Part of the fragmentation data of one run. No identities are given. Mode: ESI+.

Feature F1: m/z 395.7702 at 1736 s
strong (>30%): 387.771 343.967 339.221 338.872 331.223 321.058 313.198 299.183 296.208 225.165

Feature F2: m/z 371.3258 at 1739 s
strong (>30%): 268.262
medium (5-30%): 351.132 339.713 332.397 327.887 314.955 312.174 310.847 305.885 254.876

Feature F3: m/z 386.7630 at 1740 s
strong (>30%): 332.238 312.191 311.189 309.177 306.101 305.112 295.198 293.180 190.950 107.084

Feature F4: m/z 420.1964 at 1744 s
strong (>30%): 417.767 409.300 409.272 408.769 374.449 359.408 357.234 347.183 340.211 321.213

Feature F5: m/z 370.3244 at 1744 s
strong (>30%): 354.861 317.282 269.273 268.263
medium (5-30%): 329.024 314.885 314.141 310.315 238.829 209.045

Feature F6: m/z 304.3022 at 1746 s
strong (>30%): 304.299 290.782 273.887 263.917 233.133 227.142 212.233 202.898 183.022 179.052

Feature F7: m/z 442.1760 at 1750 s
strong (>30%): 442.170 439.265 408.501 396.755 323.029 321.198 321.112 253.190 177.036 142.035

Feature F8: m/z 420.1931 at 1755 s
strong (>30%): 420.195 403.184 402.177 361.167 360.163 345.146 344.140 339.222 331.206 295.196

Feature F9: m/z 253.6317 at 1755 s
strong (>30%): 240.099 234.959 218.085 217.961 210.087 184.074 181.019 172.018 140.921 136.927

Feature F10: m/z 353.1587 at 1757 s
strong (>30%): 353.159 342.277 336.883 331.735 323.150 321.165 308.074 292.164 263.994 184.072

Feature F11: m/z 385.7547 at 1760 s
strong (>30%): 345.777 331.214 327.194 313.210 307.938 305.097 293.198 185.116 163.013 131.081

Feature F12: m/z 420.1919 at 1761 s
strong (>30%): 417.268 399.767 363.258 357.224 345.153 339.218 326.903 321.210 313.240 304.913

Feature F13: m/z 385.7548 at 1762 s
strong (>30%): 385.760 331.226 314.213 313.200 293.169 291.168 217.122 184.069 169.115 93.976

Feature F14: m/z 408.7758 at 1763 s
strong (>30%): 396.263 387.755 386.757 385.741 359.257 331.214 314.211 313.198 311.187 293.180

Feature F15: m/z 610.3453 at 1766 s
strong (>30%): 610.344 523.301 458.836
medium (5-30%): 608.403 579.178 530.268 490.289 408.777 355.990 349.254

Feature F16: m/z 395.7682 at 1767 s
strong (>30%): 377.730 357.246 339.220 337.198 331.211 313.203 313.116 258.073 167.065 151.004

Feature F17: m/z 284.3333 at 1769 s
strong (>30%): 284.330
medium (5-30%): 260.170 251.910 242.135 240.094 236.139 230.939 187.091 184.078 181.953

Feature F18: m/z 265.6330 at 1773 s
strong (>30%): 261.934 234.093 218.893 203.085 198.973 192.953 162.951 125.015 117.969 109.102

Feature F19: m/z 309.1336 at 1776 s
strong (>30%): 289.982 284.915 279.729 273.726 266.289 262.123 179.081 147.026 105.066 104.995

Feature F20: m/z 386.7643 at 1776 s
strong (>30%): 379.289 356.819 353.880 313.205 311.189 296.195 293.182 233.928 163.015 97.066

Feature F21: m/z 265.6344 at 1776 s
strong (>30%): 240.756 230.939 213.092 212.054 202.035 180.959 176.898 167.050 161.065 124.998

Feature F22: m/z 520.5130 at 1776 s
strong (>30%): 517.994 507.508 480.471 451.983 404.039 401.301 399.900 399.766 246.976 184.068

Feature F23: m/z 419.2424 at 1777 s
strong (>30%): 414.161 399.764 397.304 357.228 339.226 331.211 321.205 314.210 313.202 270.096

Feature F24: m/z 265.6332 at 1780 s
strong (>30%): 249.926 243.160 238.101 236.921 206.142 200.945 152.946 150.084 125.015 95.084

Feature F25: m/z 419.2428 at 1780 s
strong (>30%): 399.770 339.219 321.206
medium (5-30%): 409.279 408.782 380.278 368.218 294.885 255.006 165.148

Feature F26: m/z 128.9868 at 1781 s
strong (>30%): 128.983 126.972 110.977 101.532 96.514
medium (5-30%): 126.511

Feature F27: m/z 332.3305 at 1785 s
strong (>30%): 332.330
medium (5-30%): 298.986 292.119 287.245 280.968 261.142 261.116 184.078 147.117 119.082

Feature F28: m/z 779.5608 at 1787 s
strong (>30%): 734.798 724.493 723.519 599.497 550.815 460.353 410.278 326.403 184.069 146.980

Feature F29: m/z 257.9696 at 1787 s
strong (>30%): 236.118 234.056 213.931 212.920 208.148 205.960 198.921 176.948 175.025 151.900

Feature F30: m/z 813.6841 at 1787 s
strong (>30%): 813.688 811.693 809.479 786.589 756.402 702.227 637.589 229.148 184.075 56.924

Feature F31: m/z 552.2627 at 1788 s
strong (>30%): 552.257 530.729 162.940
medium (5-30%): 549.339 525.598 499.769 455.265 451.514 396.266 222.025

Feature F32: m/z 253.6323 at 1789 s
strong (>30%): 235.940 234.947 224.091 210.965 204.126 192.957 184.078 180.955 136.924 109.100

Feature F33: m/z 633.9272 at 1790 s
strong (>30%): 631.419 609.331 565.927 532.078 491.277 490.289 443.781 232.053
medium (5-30%): 546.638 446.903

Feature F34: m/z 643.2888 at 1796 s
strong (>30%): 643.282 638.103 498.296 489.775 319.056 104.109
medium (5-30%): 587.771 478.319 473.524 283.026

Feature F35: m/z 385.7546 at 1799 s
strong (>30%): 332.899 331.214 311.184 310.182 309.175 295.224 295.194 293.174 291.172 124.995

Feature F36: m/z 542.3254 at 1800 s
strong (>30%): 542.323 507.510 498.496 489.467 480.987 414.102 360.801 191.135 187.110 184.074

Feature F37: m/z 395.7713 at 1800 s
strong (>30%): 395.773 387.773 340.218 339.219 331.218 319.195 313.227 313.199 309.279 258.040

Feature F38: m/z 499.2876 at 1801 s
strong (>30%): 496.770 471.255 470.249 462.798 455.300 449.320 422.835 257.081 241.143 184.067

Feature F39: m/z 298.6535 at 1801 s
strong (>30%): 295.070 292.157 289.082 264.709 263.134 258.927 255.210 253.754 145.103 112.988

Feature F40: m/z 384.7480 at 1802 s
strong (>30%): 384.745 373.280 338.883 331.217 314.200 313.200 311.187 295.192 293.179 270.914

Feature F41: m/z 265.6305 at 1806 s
strong (>30%): 240.100 238.887 233.087 218.117 211.059 184.072 154.946 147.093 112.988 104.098

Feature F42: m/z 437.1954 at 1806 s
strong (>30%): 437.195 419.325 412.185 395.752 368.104 330.210 328.050 321.086 297.222 285.116

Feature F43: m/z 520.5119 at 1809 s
strong (>30%): 518.326 507.508 476.731 454.931 185.067 184.072
medium (5-30%): 502.245 211.065 110.103 90.126

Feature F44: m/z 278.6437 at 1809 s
strong (>30%): 276.956 275.902 257.955 235.956 216.976 212.138 208.028 183.949 176.079 162.928

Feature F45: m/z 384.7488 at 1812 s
strong (>30%): 363.450 346.906 331.219 329.194 324.323 323.232 311.189 282.848 211.221 176.970

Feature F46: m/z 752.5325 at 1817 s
strong (>30%): 750.534 750.448 714.183 685.786 615.364 524.391 235.190 184.073 146.980 123.948

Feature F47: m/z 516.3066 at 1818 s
strong (>30%): 516.310 458.232 184.070
medium (5-30%): 514.796 504.333 493.685 457.204 449.463 370.091 230.155

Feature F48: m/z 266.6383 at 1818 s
strong (>30%): 242.931 240.097 221.146 184.076 174.108 154.943 152.951 136.938 118.923 104.110

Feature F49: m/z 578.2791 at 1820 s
strong (>30%): 560.256 557.144 538.293 455.045 344.185 341.203 311.177 305.142 184.076 154.937

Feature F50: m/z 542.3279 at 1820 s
strong (>30%): 542.323 540.736 540.024 513.732 510.503 507.504 499.013 357.233 184.072 104.104

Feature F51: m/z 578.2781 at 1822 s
strong (>30%): 578.276 572.284 544.794 542.305 532.285 497.213 483.712 304.059 300.274 184.087

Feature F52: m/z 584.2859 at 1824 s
strong (>30%): 565.260 539.826 528.877 516.304 475.257 311.248 300.147 258.118 185.140 166.001

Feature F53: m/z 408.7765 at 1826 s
strong (>30%): 395.284 387.282 386.758 385.763 355.197 339.224 331.216 313.203 311.188 293.176

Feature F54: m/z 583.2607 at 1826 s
strong (>30%): 575.476 537.251 517.294 516.300 500.340 499.286 271.163 235.290 213.101 104.111

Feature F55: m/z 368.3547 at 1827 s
strong (>30%): 368.353 347.706 331.891 327.889 325.036 288.978 244.928 240.110 206.206 159.118

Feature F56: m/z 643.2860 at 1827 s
strong (>30%): 643.284 283.019
medium (5-30%): 616.686 558.013 549.771 531.798 495.729 203.074 166.065 159.115

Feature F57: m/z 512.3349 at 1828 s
strong (>30%): 512.342 491.267 487.032 485.677 483.742 468.005 451.349 445.811 408.763 146.980

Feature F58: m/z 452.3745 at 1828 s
strong (>30%): 450.720 431.362 420.654 402.781 360.853 360.242 312.254 312.188 311.250 303.186

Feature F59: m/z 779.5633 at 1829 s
strong (>30%): 723.485 693.977 600.486 599.500 597.493 578.519 577.535 504.334 184.075 146.982

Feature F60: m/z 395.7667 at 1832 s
strong (>30%): 357.229 339.219 337.202 336.913 331.211 330.122 321.211 184.070 163.012 124.997

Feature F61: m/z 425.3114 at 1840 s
strong (>30%): 422.925 398.745 371.067 359.129 284.294 276.150 271.916 267.150 243.160 184.070

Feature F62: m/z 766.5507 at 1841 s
strong (>30%): 763.588 762.598 465.814 235.162 187.973 185.072 184.074
medium (5-30%): 760.594 695.324 268.175

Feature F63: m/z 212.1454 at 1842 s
strong (>30%): 200.940 193.936 193.073 184.962 175.961 172.967 170.998 166.963 166.945 49.037

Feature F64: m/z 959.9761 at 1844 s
strong (>30%): 959.968 913.810 844.840 757.558 625.518 575.514 515.324 386.680 249.150 104.109

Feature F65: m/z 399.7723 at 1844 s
strong (>30%): 399.769 340.225 339.222 331.212 321.208 295.191
medium (5-30%): 357.228 313.203 163.014 124.998

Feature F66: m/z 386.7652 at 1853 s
strong (>30%): 355.172 313.219 312.185 311.182 310.181 296.092 295.188 240.100 162.940 81.907

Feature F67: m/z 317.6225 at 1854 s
strong (>30%): 276.142
medium (5-30%): 288.136 286.007 277.155 271.903 267.137 207.991 182.934 113.037 104.103

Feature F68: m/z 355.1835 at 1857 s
strong (>30%): 335.166 335.097 332.155 310.269 296.236 296.051 267.136 246.936 166.999 153.111

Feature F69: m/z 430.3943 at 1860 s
strong (>30%): 428.340 408.790 400.763 397.159 394.753 331.219 294.196 277.135 276.156 267.199

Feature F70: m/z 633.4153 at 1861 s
strong (>30%): 633.409 617.581 578.208 520.193 517.312 516.296 494.327 431.185 428.303 267.245

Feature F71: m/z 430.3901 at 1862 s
strong (>30%): 430.391 408.119 385.749 349.098 331.217 318.907 313.202 312.288 311.294 290.925

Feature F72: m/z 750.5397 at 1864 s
strong (>30%): 748.507 705.272 601.517 571.463 569.447 525.366 524.300 318.942 281.012 184.070

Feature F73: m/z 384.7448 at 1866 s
strong (>30%): 381.893 368.337 367.208 338.989 331.221 313.205 311.189 295.186 198.975 163.015

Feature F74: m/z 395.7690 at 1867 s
strong (>30%): 386.757 366.740 344.202 339.233 336.828 331.209 313.206 198.969 184.077 124.999

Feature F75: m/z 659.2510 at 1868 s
strong (>30%): 659.253 497.204 497.177 479.182 425.924 409.116 343.201 298.987 117.094
medium (5-30%): 340.847

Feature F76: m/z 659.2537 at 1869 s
strong (>30%): 659.254 656.395 548.351 532.276 529.563 497.199 479.185 379.228 361.198 343.187

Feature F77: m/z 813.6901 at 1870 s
strong (>30%): 811.652 782.453 760.725 723.299 646.428 332.706 330.118 184.073 148.048 129.137

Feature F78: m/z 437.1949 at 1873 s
strong (>30%): 437.192
medium (5-30%): 416.140 404.188 331.209 313.200 295.203 249.094 184.077 161.005 131.013

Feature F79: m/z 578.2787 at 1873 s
strong (>30%): 578.282 576.320 311.187 162.945
medium (5-30%): 532.256 447.306 447.272 417.169 385.785 126.004

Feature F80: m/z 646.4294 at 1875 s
strong (>30%): 646.424 644.293 643.281 600.252 516.312 478.326 361.275 283.015 184.072
medium (5-30%): 104.109

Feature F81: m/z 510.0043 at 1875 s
strong (>30%): 506.847 499.922 462.225 461.281 433.823 433.198 408.758 359.861 186.919 173.087

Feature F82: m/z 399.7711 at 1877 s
strong (>30%): 399.768 339.219 331.216 321.211 295.197
medium (5-30%): 387.787 340.227 322.218 313.203 311.185

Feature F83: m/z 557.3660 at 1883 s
strong (>30%): 557.367 507.594
medium (5-30%): 541.787 532.762 490.792 456.723 303.831 259.116 237.051 146.110

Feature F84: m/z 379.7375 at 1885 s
strong (>30%): 379.733 355.117 344.123 276.149 273.138 246.171 240.005 180.971 173.139 119.086

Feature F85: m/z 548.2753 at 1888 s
strong (>30%): 548.281 524.296 400.275
medium (5-30%): 515.238 505.226 480.899 476.346 436.076 290.894 254.204

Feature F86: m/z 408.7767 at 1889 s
strong (>30%): 395.770 371.180 331.213 313.234 313.200 312.190 295.194 294.189 184.072 163.016

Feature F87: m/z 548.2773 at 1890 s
strong (>30%): 548.272
medium (5-30%): 545.248 507.258 506.231 505.236 496.243 401.410 363.086 120.965 119.984

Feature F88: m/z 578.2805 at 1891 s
strong (>30%): 578.279 546.880 525.179 490.131 489.717 459.744 325.133 312.934 184.070 121.106

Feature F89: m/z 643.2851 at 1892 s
strong (>30%): 643.281 538.814 530.786 500.825 432.850 391.189 283.017 187.104 184.067 177.112

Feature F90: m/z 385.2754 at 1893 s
strong (>30%): 372.305 331.205 329.205 313.204 311.189 309.189 309.177 296.332 293.180 124.999

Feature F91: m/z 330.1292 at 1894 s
strong (>30%): 312.944 295.091 261.043 229.142 203.848 154.938 136.950 136.928 135.125 102.128

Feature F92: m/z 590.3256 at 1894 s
strong (>30%): 566.278 448.212 399.777 362.317 333.962 302.169 246.199 168.108 146.980 55.901

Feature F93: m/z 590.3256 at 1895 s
strong (>30%): 590.322 550.687 530.708 400.272 385.272 240.104 187.126
medium (5-30%): 534.527 513.922 314.177

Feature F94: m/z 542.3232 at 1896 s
strong (>30%): 542.323 521.195 504.194 503.180 385.271 367.188 337.270 336.234 327.335 184.072

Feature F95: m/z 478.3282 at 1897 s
strong (>30%): 475.334 431.036 390.144 338.280 337.273 271.107 265.962 184.076 166.065 119.082

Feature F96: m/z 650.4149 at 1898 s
strong (>30%): 650.407 648.899 567.267 556.933 521.790 517.304 513.367 367.198 211.146 184.073

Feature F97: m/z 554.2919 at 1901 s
strong (>30%): 552.413 552.245 549.263 508.570 445.937 184.072 181.024
medium (5-30%): 545.281 486.874 415.308

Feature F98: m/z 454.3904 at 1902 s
strong (>30%): 454.390
medium (5-30%): 451.341 443.183 408.786 386.774 331.220 278.740 271.785 220.951 154.959

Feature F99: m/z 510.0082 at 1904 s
strong (>30%): 489.203 478.317 465.798 400.785 339.221 311.153 262.903 259.143 259.121 184.075

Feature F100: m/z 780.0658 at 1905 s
strong (>30%): 599.495 577.522 184.071 146.980
medium (5-30%): 780.057 723.485 600.506 578.523 504.346 138.098

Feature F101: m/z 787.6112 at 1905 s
strong (>30%): 783.562 184.070
medium (5-30%): 787.608 785.586 784.564 671.927 504.346 456.199 337.821 146.985

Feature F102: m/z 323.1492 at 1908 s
strong (>30%): 316.181 304.277 299.916 294.141 284.908 251.126 201.939 181.032 137.134 121.097

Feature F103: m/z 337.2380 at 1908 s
strong (>30%): 335.206 322.842 309.849 307.815 292.146 265.858 252.946 227.931 158.940 123.017

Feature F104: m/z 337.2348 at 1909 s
strong (>30%): 337.234 292.142
medium (5-30%): 314.145 304.305 262.098 221.161 127.037 125.000 123.007 104.111

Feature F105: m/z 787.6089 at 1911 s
strong (>30%): 784.577 783.574 184.072
medium (5-30%): 787.597 784.643 782.577 745.831 743.227 615.714 146.980

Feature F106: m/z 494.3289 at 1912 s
strong (>30%): 494.327 439.253 425.292 390.852 203.108 184.074
medium (5-30%): 240.024 112.040 104.104 70.999

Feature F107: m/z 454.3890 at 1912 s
strong (>30%): 454.386 434.913 408.786 391.095 389.814 362.227 335.203 334.108 311.267 184.084

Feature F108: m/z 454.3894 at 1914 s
strong (>30%): 448.246 432.234 386.255 343.249 339.223 295.200 292.158 236.919 236.897 147.115

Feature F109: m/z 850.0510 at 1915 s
strong (>30%): 846.517 808.005 807.507 783.572 782.584 724.507 650.381 601.614 505.212 146.982

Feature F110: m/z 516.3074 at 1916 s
strong (>30%): 516.311 514.334 513.332 457.251 457.221 184.072 140.041
medium (5-30%): 377.020 261.129 253.133

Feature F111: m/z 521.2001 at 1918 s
strong (>30%): 519.272 508.278 503.184 465.236 385.272 316.086 264.272 184.071 180.960 143.096

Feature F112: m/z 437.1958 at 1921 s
strong (>30%): 437.192
medium (5-30%): 420.455 403.245 386.269 386.125 331.222 302.093 205.088 197.988 174.878

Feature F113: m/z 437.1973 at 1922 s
strong (>30%): 435.244 430.045 417.312 416.886 371.251 367.277 295.201 252.109 211.071 123.117

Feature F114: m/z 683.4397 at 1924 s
strong (>30%): 683.434 681.409 641.700 590.312 533.263 505.178 503.182 360.231 249.175 213.139

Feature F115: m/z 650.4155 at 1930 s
strong (>30%): 650.416 497.201 479.189 184.072
medium (5-30%): 619.922 566.322 545.345 542.313 480.192 185.073

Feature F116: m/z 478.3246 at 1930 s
strong (>30%): 478.320 460.274 409.252 337.270 321.206
medium (5-30%): 433.177 413.729 344.096 338.281 163.017

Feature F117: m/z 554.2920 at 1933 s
strong (>30%): 551.316 531.237 508.283 503.167 497.187 495.142 367.200 214.062 184.073 104.104

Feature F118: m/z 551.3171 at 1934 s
strong (>30%): 549.462 549.281 548.458 548.277 544.348 497.203 473.208 399.778 270.275 219.175

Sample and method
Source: Mus musculus
Instrument: maXis
Material: brain
Study: Autism MIA mouse model 20140808
Keywords: proteomics
Repository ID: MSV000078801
